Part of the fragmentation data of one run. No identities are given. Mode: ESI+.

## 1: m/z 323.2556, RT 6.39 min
323.2567 <999>
283.2584 <219>
115.0780 <136>
165.1653 <125>
106.0682 <119>
320.1509 <31>

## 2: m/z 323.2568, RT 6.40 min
323.2561 <999>
265.2556 <129>
283.2631 <116>
127.0784 <86>
284.2567 <66>
186.0770 <64>
186.2268 <55>
261.2322 <53>
180.1078 <52>
253.2617 <50>
305.2449 <49>
298.0366 <39>
321.2007 <39>
271.1577 <38>
247.2393 <34>

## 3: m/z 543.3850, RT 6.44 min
543.3844 <999>
309.2782 <124>
177.1186 <110>
529.3682 <99>
425.3266 <96>
363.3169 <82>
95.0825 <76>
231.0821 <76>
372.2336 <72>
111.1117 <69>
160.0469 <60>
245.1299 <60>
380.2124 <60>
270.2513 <55>
341.2365 <55>
395.2083 <54>
465.2990 <51>
165.1016 <46>

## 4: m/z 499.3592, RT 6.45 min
499.3562 <999>
421.3506 <459>
422.3606 <98>
315.2868 <66>
172.0656 <59>
89.0586 <58>
479.1969 <55>
397.1596 <51>
359.1965 <46>
387.2150 <43>
471.1542 <42>
481.3073 <37>
497.2957 <37>
353.2201 <34>
375.1978 <34>
353.1710 <30>
497.3229 <28>
480.2615 <26>

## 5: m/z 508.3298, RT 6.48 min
309.2778 <999>
508.3264 <778>
310.2863 <286>
121.1005 <121>
428.3681 <102>
214.9171 <97>
131.0698 <96>
229.1933 <83>
244.0884 <80>
311.2906 <79>
295.1210 <69>
452.3058 <63>
371.2455 <62>
212.1327 <52>
295.1869 <51>
495.3368 <48>
368.3111 <47>
175.1014 <44>

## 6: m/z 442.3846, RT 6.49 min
309.2792 <999>
442.3902 <641>
310.2828 <309>
315.1792 <45>
105.0313 <41>
97.0976 <40>
387.1985 <33>
115.0711 <33>
311.2966 <32>
301.1788 <31>
328.1432 <31>
353.2201 <31>
123.1170 <26>
339.3147 <24>
379.2459 <21>
171.0957 <19>
293.2120 <17>
325.2314 <15>

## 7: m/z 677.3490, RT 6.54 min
677.3469 <999>
557.3969 <85>
117.0935 <51>
558.4045 <51>
559.4027 <36>
133.0817 <35>
675.4651 <30>
166.1252 <24>
300.1963 <22>
281.2347 <21>
507.2810 <20>
363.2151 <20>
101.0592 <19>
269.2521 <19>
371.2594 <19>
189.1186 <17>
597.4532 <17>
675.3491 <17>

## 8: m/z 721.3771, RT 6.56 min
721.3802 <999>
601.4264 <129>
602.4245 <94>
641.4995 <53>
133.0842 <46>
239.0929 <44>
701.3737 <42>
620.4432 <41>
225.0717 <35>
623.4540 <35>
293.1137 <35>
719.5058 <35>
283.1036 <34>
171.1402 <33>
115.0739 <32>
241.2183 <32>
691.3803 <32>
254.1622 <29>

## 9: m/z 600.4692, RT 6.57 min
133.0871 <999>
97.0635 <566>
177.1084 <553>
457.1841 <480>
415.2575 <433>
89.0579 <426>
583.4387 <393>
339.1917 <353>
397.2019 <346>
597.3643 <346>
173.1310 <340>
371.2188 <326>
327.2062 <320>
363.2611 <320>
221.1381 <313>
231.1976 <313>
281.1931 <313>
274.0347 <306>

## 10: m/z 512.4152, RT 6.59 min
512.4204 <999>
495.3889 <778>
133.0862 <319>
496.3898 <254>
177.1147 <247>
89.0575 <133>
328.2023 <128>
213.2296 <103>
231.1318 <93>
421.2030 <91>
327.1995 <88>
425.1754 <86>
221.1365 <84>
194.9818 <82>
301.2625 <82>
397.2294 <81>
257.2530 <79>
241.1444 <77>

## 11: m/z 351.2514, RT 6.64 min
351.2543 <999>
291.2059 <248>
143.1053 <187>
151.0955 <184>
97.0645 <174>
123.0362 <168>
349.2753 <106>
333.3032 <55>

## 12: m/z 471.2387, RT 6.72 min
471.2391 <999>
391.3352 <167>
187.1467 <103>
269.1920 <100>
362.2249 <95>
311.2016 <78>
395.3285 <76>
401.2643 <76>
285.2469 <69>
142.9389 <66>
313.2147 <57>
396.2951 <57>
469.2866 <57>
195.1187 <54>
144.9462 <53>
392.3564 <52>
396.1041 <52>
348.2515 <51>

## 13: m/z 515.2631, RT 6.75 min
515.2623 <999>
513.3603 <176>
398.2731 <86>
435.3011 <60>
108.0527 <54>
109.1040 <53>
315.2580 <52>
353.2744 <48>
133.0823 <46>
375.2081 <43>
453.3309 <43>
441.3146 <41>
395.3060 <39>
399.2856 <36>
219.1324 <34>
413.3130 <32>
471.2412 <32>
313.2625 <30>

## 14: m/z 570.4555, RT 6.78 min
570.4612 <999>
371.2348 <574>
133.0805 <320>
177.1103 <303>
372.2223 <185>
239.1448 <127>
289.2893 <109>
399.2202 <107>
279.2379 <91>
508.3698 <80>
293.2076 <78>
461.2686 <78>
553.4359 <76>
244.1617 <74>
328.2675 <74>
275.1466 <73>
284.1741 <73>
178.1292 <69>

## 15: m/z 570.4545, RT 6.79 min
570.4590 <999>
371.2240 <802>
177.1106 <703>
133.0869 <268>
489.2917 <188>
372.2353 <152>
131.0708 <130>
197.0857 <118>
568.4791 <113>
270.2549 <109>
534.1776 <109>
315.2165 <101>
271.1974 <97>
554.5023 <95>
358.2159 <89>
283.1721 <87>
457.3390 <87>
554.4295 <83>

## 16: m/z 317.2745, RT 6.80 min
299.2617 <999>
225.2210 <943>
243.2411 <284>
261.2297 <245>
227.2321 <220>
197.2378 <202>
301.2574 <181>
315.2201 <181>

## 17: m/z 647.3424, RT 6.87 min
647.3420 <999>
527.3914 <75>
239.0830 <21>
528.3961 <20>
283.2690 <10>
237.0730 <10>
243.1190 <9>
309.1377 <9>
117.0912 <9>
609.4128 <8>
347.2548 <8>
100.0797 <8>
175.1391 <7>
184.0786 <7>
567.4593 <7>
133.0935 <6>
280.1901 <6>
195.0761 <6>

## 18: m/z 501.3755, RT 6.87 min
501.3779 <999>
179.1407 <131>
107.0744 <125>
285.0533 <120>
487.3536 <120>
225.1178 <118>
406.3613 <102>
269.2354 <97>
481.2916 <65>

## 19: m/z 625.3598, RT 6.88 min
545.4034 <999>
546.4054 <283>
622.0289 <164>
623.0353 <90>
547.4077 <60>
539.9936 <26>
540.4493 <14>
289.9470 <13>
333.9453 <12>
293.1975 <12>
437.3293 <11>
247.2426 <11>
169.1083 <10>
291.9397 <10>
310.9869 <10>

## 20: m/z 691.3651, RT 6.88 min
691.3672 <999>
571.4174 <165>
572.4241 <48>
591.4497 <36>
89.0607 <19>
240.0889 <18>
233.1848 <17>
347.2469 <17>
519.3544 <17>
590.4470 <17>
612.4197 <16>
295.1146 <16>
289.1901 <15>
283.1229 <13>
293.1956 <13>
592.4301 <13>
587.4504 <13>
573.4176 <13>

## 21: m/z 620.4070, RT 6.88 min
540.4468 <999>
539.9980 <557>
523.4305 <354>
477.9836 <317>
393.9686 <255>
269.9395 <242>
541.4450 <226>
289.9405 <223>
309.9519 <199>
177.1136 <195>
227.9263 <191>
311.9543 <191>
331.9518 <191>
475.9896 <186>
413.9716 <173>
170.9688 <170>
415.9640 <162>
270.9792 <155>

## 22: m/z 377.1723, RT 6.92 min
377.1715 <999>
89.0612 <178>
233.1520 <75>
255.2285 <65>
361.3236 <58>
251.0450 <54>
191.0642 <51>
375.0959 <45>
375.2406 <44>
255.1270 <42>

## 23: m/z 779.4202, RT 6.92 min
779.4186 <999>
659.4679 <101>
678.4852 <58>
679.4786 <49>
660.4855 <27>
283.1160 <20>
680.4906 <18>
117.0911 <18>
353.2159 <16>
178.1134 <14>
699.5440 <14>
777.5028 <12>
239.0832 <11>
395.2094 <11>
659.5254 <11>
233.1427 <11>
506.2589 <11>
776.8808 <11>

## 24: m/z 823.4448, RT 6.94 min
823.4490 <999>
703.4996 <139>
723.5110 <79>
722.5008 <69>
324.2577 <28>
724.5312 <27>
743.5553 <27>
89.0568 <25>
704.4919 <25>
177.0904 <24>
725.5043 <24>
495.3544 <23>
743.5271 <22>
265.1641 <22>
243.1354 <21>
616.4473 <20>
141.1605 <19>
721.5143 <19>

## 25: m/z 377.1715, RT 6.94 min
377.1727 <999>
195.1242 <468>
178.1215 <121>
177.1164 <99>
357.2917 <97>
168.1095 <85>
227.2390 <80>
135.1038 <77>
345.1086 <66>
171.0620 <62>
255.2334 <58>
272.2633 <45>
361.2878 <42>

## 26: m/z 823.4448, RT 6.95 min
823.4496 <999>
723.5240 <78>
722.5172 <75>
721.5190 <62>
117.0909 <46>
744.5544 <37>
268.2831 <35>
724.5118 <32>
451.3059 <30>
453.2748 <30>
523.3840 <29>
703.5048 <29>
97.0635 <28>
175.1006 <27>
178.1161 <27>
743.5569 <26>
175.1368 <25>
239.1562 <25>

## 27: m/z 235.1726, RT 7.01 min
86.0959 <999>
217.1479 <680>
194.1292 <525>
217.1954 <340>

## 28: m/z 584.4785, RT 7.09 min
371.2320 <999>
584.4800 <941>
177.1073 <567>
372.2339 <358>
400.2210 <329>
297.2880 <296>
239.2321 <292>
564.3696 <238>
146.0512 <230>
309.1574 <230>
323.1478 <230>
550.3237 <210>
189.1078 <206>
89.0543 <201>
113.0546 <201>
361.3265 <201>
311.2067 <197>
567.4529 <197>

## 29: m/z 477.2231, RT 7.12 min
477.2263 <999>
279.0627 <241>
363.1714 <156>
307.1058 <155>
280.0675 <153>
283.1775 <145>
364.1753 <131>
475.2952 <118>
389.1774 <102>
383.3194 <88>
419.2264 <86>
463.2726 <82>
382.3977 <63>
251.0536 <54>
433.4080 <44>
210.1563 <39>
421.3505 <39>
93.0708 <38>

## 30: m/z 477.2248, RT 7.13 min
477.2241 <999>
363.1733 <245>
279.0625 <243>
283.1795 <183>
419.2331 <175>
475.3103 <134>
252.0515 <111>
307.1078 <92>
111.1154 <85>
308.1086 <81>
170.9981 <80>
383.3155 <76>
390.1769 <75>
251.0453 <71>
139.0774 <62>
420.2411 <52>
474.3318 <52>
148.0524 <50>

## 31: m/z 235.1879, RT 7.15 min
86.0951 <999>
99.0791 <644>
87.0979 <474>
187.9975 <422>
189.0404 <355>
192.1081 <326>

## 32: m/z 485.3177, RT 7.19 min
405.3533 <999>
406.3582 <450>
195.1234 <309>
226.1265 <86>
355.2380 <61>
170.1303 <60>
281.2072 <59>
407.3492 <58>
184.9906 <55>
443.3524 <55>
267.1142 <50>
296.1536 <48>
453.3258 <47>
405.2665 <46>
223.1683 <45>
133.0846 <42>
431.2419 <41>
343.0714 <37>

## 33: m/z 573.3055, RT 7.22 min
573.3029 <999>
453.3559 <48>
493.4149 <43>
405.2917 <22>
493.3507 <21>
479.3936 <21>
383.2973 <20>
494.4180 <20>
177.1105 <17>
241.1066 <15>
171.0968 <15>
317.2404 <13>
211.2451 <13>
221.1370 <13>
398.2659 <12>
571.3929 <12>
470.3476 <12>
455.3530 <11>

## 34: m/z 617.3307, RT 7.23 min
617.3305 <999>
497.3809 <70>
537.3708 <31>
311.2870 <29>
498.3863 <24>
239.0904 <24>
177.1109 <22>
538.3657 <20>
513.3732 <16>
615.3817 <15>
166.0873 <14>
134.0899 <14>
493.2650 <13>
585.3932 <13>
240.0862 <12>
529.2654 <11>
175.0985 <11>
608.3854 <11>

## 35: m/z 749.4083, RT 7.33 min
749.4081 <999>
629.4531 <100>
669.5164 <61>
177.1118 <24>
649.4761 <24>
630.4549 <24>
117.0899 <19>
650.4811 <17>
309.1883 <15>
647.4617 <14>
648.4743 <14>
97.0633 <14>
670.5287 <14>
239.0864 <11>
645.4550 <9>
670.4997 <9>
654.4881 <9>
223.1604 <8>

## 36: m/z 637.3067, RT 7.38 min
637.3053 <999>
581.2499 <357>
337.0250 <234>
393.0894 <131>
525.1805 <118>
526.1877 <80>
582.2480 <68>
239.0560 <41>
227.0496 <41>
394.0869 <33>
161.1405 <30>
635.4674 <28>
177.1031 <28>
523.4183 <28>
166.0922 <26>
189.1163 <25>
321.1830 <25>
354.2909 <25>

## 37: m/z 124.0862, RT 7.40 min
124.0859 <999>
124.0366 <135>
124.2770 <22>

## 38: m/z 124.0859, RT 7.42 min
124.0861 <999>
124.0342 <252>
123.0952 <190>
124.2499 <20>

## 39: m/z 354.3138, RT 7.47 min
354.3175 <999>
331.3028 <602>
332.3103 <299>
314.2948 <133>
313.2969 <130>
77.0068 <88>
98.1054 <88>
97.1106 <74>
118.0753 <74>
252.2712 <63>
113.0797 <50>
333.3082 <50>
350.3205 <45>
317.1530 <44>
152.0186 <40>
227.0586 <40>
295.2866 <40>
349.3151 <40>

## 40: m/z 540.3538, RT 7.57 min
540.3552 <999>
89.0600 <261>
537.8777 <253>
377.2190 <210>
333.1888 <179>
133.0854 <177>
313.3024 <172>
538.3840 <158>
177.1132 <151>
166.0897 <140>
289.1554 <113>
529.8753 <112>
375.1924 <107>
225.2530 <100>
221.1414 <91>
254.1420 <91>
525.2849 <91>
537.3692 <91>

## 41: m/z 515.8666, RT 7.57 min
177.1129 <999>
133.0884 <637>
178.1146 <274>
513.3717 <259>
419.3846 <237>
507.3534 <227>
375.2005 <193>
354.2466 <181>
397.3198 <176>
357.3321 <174>
221.1373 <170>
333.1901 <169>
485.3493 <167>
322.2480 <155>
313.3052 <153>
385.2593 <152>
420.3645 <150>
507.8421 <150>

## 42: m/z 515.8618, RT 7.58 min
177.1108 <999>
133.0860 <871>
232.1280 <551>
313.3106 <375>
169.2014 <372>
269.2882 <354>
421.2382 <354>
221.1429 <332>
283.1849 <313>
419.3749 <290>
188.1044 <278>
331.1716 <273>
254.1461 <266>
89.0574 <261>
515.8621 <256>
333.1921 <242>
507.8650 <240>
377.2180 <235>

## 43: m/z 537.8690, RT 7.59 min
311.2962 <999>
117.0913 <781>
210.1158 <586>
535.9001 <571>
529.8635 <563>
340.2981 <556>
133.0780 <548>
333.1877 <548>
183.2045 <533>
89.0570 <496>
443.2936 <496>
225.2592 <481>
525.3132 <473>
178.1205 <466>
331.3427 <451>
481.2647 <406>
313.2632 <398>
394.8711 <398>

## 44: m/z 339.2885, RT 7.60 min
339.2841 <999>
171.1400 <109>
321.3090 <90>
177.1646 <80>
209.1432 <80>
322.3225 <80>
335.1519 <71>
337.1643 <59>
273.1071 <53>
225.0440 <24>

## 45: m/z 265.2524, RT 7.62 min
247.2434 <999>
129.1249 <944>
168.1823 <648>
85.0648 <593>
123.1177 <439>
97.0616 <428>

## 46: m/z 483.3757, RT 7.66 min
483.3713 <999>
481.3637 <423>
273.1274 <107>
311.3076 <104>
155.1795 <94>
328.1436 <88>
438.7837 <88>
227.1329 <84>
300.0593 <84>
333.2754 <84>
480.3651 <83>
123.1202 <79>
266.1761 <75>
189.1162 <73>
297.0721 <71>
191.1827 <66>
480.2066 <66>
123.0821 <62>

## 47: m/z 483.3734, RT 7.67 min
483.3726 <999>
481.3611 <324>
97.1030 <136>
227.1300 <84>
171.0040 <80>
189.1106 <70>
276.2162 <70>
380.3853 <59>
143.0707 <54>
329.1819 <54>
381.2948 <54>
435.3200 <54>
94.0716 <52>
293.2742 <50>
285.0157 <49>
259.1654 <47>
425.3268 <43>
469.3405 <42>

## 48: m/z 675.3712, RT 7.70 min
675.3745 <999>
555.4341 <69>
556.4368 <39>
283.1198 <33>
673.3889 <31>
363.2544 <31>
655.4456 <30>
203.1382 <29>
273.1703 <26>
401.2199 <25>
507.4422 <24>
265.1663 <23>
223.1689 <22>
365.3735 <22>
595.4225 <22>
619.5204 <21>
233.1716 <20>
403.1827 <20>

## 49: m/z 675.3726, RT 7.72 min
675.3721 <999>
555.4241 <62>
89.0554 <56>
556.4242 <55>
177.1081 <36>
483.3914 <34>
313.2819 <32>
95.0870 <31>
595.4167 <28>
511.3199 <26>
479.2376 <24>
133.0879 <24>
666.9650 <24>
268.2750 <24>
99.0792 <23>
305.1344 <23>
480.3558 <22>
640.4479 <22>

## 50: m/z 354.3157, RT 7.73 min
331.3030 <999>
111.0634 <217>
313.2937 <199>
131.0848 <146>
117.0723 <128>
332.3005 <126>
113.0820 <108>
111.1211 <105>
77.0113 <104>
165.0520 <92>
147.0840 <91>
145.0696 <89>
231.1466 <65>
337.2126 <64>
335.3286 <52>
333.3047 <51>
195.2103 <48>
349.3022 <47>

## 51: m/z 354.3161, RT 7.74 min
354.3171 <999>
331.2998 <684>
332.3065 <263>
313.2875 <222>
349.3203 <94>
147.0814 <79>
149.1027 <68>
314.2892 <67>
352.2935 <65>
121.0681 <62>
165.0924 <57>
223.0890 <57>
233.0266 <56>
145.1045 <50>
113.0765 <48>
97.0416 <39>
127.0952 <39>
89.0414 <39>

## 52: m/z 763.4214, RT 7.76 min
763.4247 <999>
643.4755 <234>
683.5396 <68>
239.1001 <55>
761.4835 <55>
663.5013 <47>
117.0928 <41>
310.2831 <40>
415.2541 <38>
760.5471 <38>
163.0778 <38>
647.3990 <38>
195.0944 <37>
747.5387 <33>
133.0883 <32>
284.2700 <32>
447.2603 <31>
271.0858 <31>

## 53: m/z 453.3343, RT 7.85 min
313.2544 <999>
267.2394 <902>
451.2940 <832>
451.1497 <749>
133.0833 <638>
249.1413 <610>
358.1397 <610>
361.1635 <555>
297.0939 <527>
389.3300 <500>
451.1985 <486>
391.2056 <472>
451.3220 <458>
237.1100 <416>
409.3507 <375>
206.9907 <347>
207.0685 <250>
267.1840 <153>

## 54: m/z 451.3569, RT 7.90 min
201.1641 <999>
177.1641 <872>
187.1502 <779>
215.1803 <573>
161.1334 <549>
205.1993 <539>
174.1379 <401>
111.0407 <367>
203.1747 <357>
199.1455 <333>
198.1370 <309>
258.1667 <304>
259.1695 <289>
229.1572 <284>
107.0894 <279>
269.2189 <279>
256.2067 <274>
284.2116 <264>

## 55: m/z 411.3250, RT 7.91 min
193.1593 <999>
411.3270 <363>
137.1307 <111>
194.1620 <90>
409.3465 <89>
313.1794 <78>
371.1908 <78>
374.0371 <74>
409.1743 <72>
140.0790 <69>
396.3134 <64>
108.0906 <63>
279.1646 <60>
124.1208 <56>
313.2862 <54>
277.2207 <48>
281.2834 <48>
393.3374 <43>

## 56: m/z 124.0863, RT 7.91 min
124.0862 <999>
83.0619 <43>

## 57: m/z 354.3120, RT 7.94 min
331.3047 <999>
147.0843 <305>
332.2985 <281>
313.2923 <240>
118.0716 <114>
296.2852 <113>
314.2887 <95>
115.0295 <88>
97.0484 <87>
302.2492 <87>
349.3074 <85>
175.1112 <76>
181.0864 <76>
245.2224 <75>
117.0731 <73>
119.0845 <70>
295.2704 <70>
99.0643 <67>

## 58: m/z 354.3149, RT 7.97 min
331.3029 <999>
354.3173 <937>
332.3089 <384>
333.3014 <248>
349.3098 <188>
131.0904 <156>
313.2928 <150>
117.0756 <143>
296.2799 <123>
99.0631 <119>
147.0857 <92>
314.2862 <89>
237.0709 <82>
189.1105 <77>
113.0802 <75>
311.2845 <72>
195.1002 <71>
293.1347 <65>

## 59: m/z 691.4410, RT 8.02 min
691.4403 <999>
209.0804 <178>
435.2079 <165>
227.1333 <93>
503.3436 <85>
689.4481 <71>
639.3527 <59>
505.3482 <56>
126.1335 <53>
484.3815 <53>
245.1378 <52>
155.0807 <51>
689.5131 <51>
533.3724 <47>
645.0554 <47>
415.2321 <46>
483.3765 <43>
313.2716 <41>

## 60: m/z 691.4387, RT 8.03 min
691.4396 <999>
689.4531 <117>
435.1963 <96>
209.0772 <76>
505.3438 <51>
415.2345 <44>
503.3299 <39>
227.1295 <36>
484.3700 <34>
483.3563 <32>
506.3443 <31>
654.4604 <30>
675.4919 <29>
310.2773 <29>
239.2353 <27>
349.2261 <26>
249.1131 <24>
169.0523 <23>

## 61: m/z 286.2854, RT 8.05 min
89.0590 <999>
243.1416 <955>
163.1403 <896>
125.1014 <882>
215.2050 <867>
111.0787 <838>
174.8633 <808>
111.1231 <764>
97.0585 <749>
216.1313 <456>
284.2971 <441>
173.9464 <265>

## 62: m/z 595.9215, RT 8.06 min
587.4077 <999>
595.9218 <974>
177.1145 <543>
377.2215 <515>
593.4436 <479>
587.9012 <451>
133.0833 <398>
565.4035 <303>
117.0879 <290>
421.2332 <260>
219.1425 <247>
333.1952 <242>
331.1914 <229>
419.2431 <229>
89.0569 <227>
97.0965 <201>
284.1808 <201>
585.4263 <201>

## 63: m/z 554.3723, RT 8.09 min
554.3723 <999>
133.0869 <395>
551.8922 <217>
552.3932 <144>
177.1121 <136>
221.1361 <117>
543.3773 <99>
543.8718 <97>
166.0926 <92>
417.2378 <90>
89.0574 <89>
377.2197 <74>
333.1888 <72>
199.1195 <71>
544.3954 <67>
115.1125 <65>
117.0902 <62>
421.2475 <61>

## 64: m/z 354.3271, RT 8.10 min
331.3031 <999>
313.2985 <209>
332.3069 <175>
99.0633 <142>
117.0722 <122>
314.2986 <75>
349.3173 <69>
121.0662 <53>
135.0840 <48>
239.2183 <40>
260.2213 <40>
255.2116 <39>
276.2765 <39>
77.0015 <37>
175.1198 <36>
243.2167 <34>
95.0183 <34>
195.1358 <33>

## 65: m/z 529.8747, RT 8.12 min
177.1112 <999>
521.3696 <596>
233.1749 <555>
117.0882 <536>
173.1555 <513>
89.0561 <502>
115.1109 <455>
175.1285 <380>
291.2114 <354>
227.1272 <298>
175.0943 <243>
525.2841 <243>
419.2140 <210>
254.1429 <201>
103.0517 <183>
254.2950 <180>
221.1297 <166>
354.2198 <164>

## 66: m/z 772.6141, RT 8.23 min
772.6090 <999>
265.1661 <150>
175.1341 <139>
215.1582 <135>
117.0945 <119>
133.0803 <118>
755.5815 <111>
231.1606 <104>
195.0210 <89>
756.5842 <79>
431.2407 <75>
711.4794 <74>
413.2676 <72>
209.0826 <71>
107.0844 <67>
385.2290 <67>
163.1396 <66>
425.3379 <65>

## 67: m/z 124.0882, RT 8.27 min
124.0860 <999>
107.0612 <30>

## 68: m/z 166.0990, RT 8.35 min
166.0975 <999>
124.0865 <571>
97.0739 <46>
125.0793 <40>

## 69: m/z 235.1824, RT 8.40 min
235.1804 <999>
86.0953 <164>
163.0838 <32>
135.0850 <9>

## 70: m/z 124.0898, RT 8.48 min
124.0864 <999>
124.0379 <104>
123.0896 <12>

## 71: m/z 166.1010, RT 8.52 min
166.0971 <999>
124.0867 <188>
125.0794 <46>
107.0640 <29>
151.0122 <20>
120.0778 <7>

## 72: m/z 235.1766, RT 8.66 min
235.1791 <999>
86.0956 <194>
195.1437 <42>
148.0126 <39>
87.0982 <36>

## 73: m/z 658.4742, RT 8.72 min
173.1538 <999>
115.1113 <456>
231.1956 <320>
117.0901 <282>
243.1755 <198>
233.1732 <174>
214.1536 <142>
311.2211 <104>
347.2797 <98>
174.1562 <85>
289.2354 <84>
101.0956 <81>
429.2802 <80>
371.2424 <79>
272.1992 <79>
543.3795 <78>
185.1339 <78>
503.3606 <75>

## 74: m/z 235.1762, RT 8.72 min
86.0960 <999>
192.1165 <115>
212.9527 <40>

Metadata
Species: Homo sapiens
Instrument: maXis
Preparation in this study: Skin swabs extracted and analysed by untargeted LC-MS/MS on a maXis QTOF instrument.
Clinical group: healthy
Material: skin swab
Study: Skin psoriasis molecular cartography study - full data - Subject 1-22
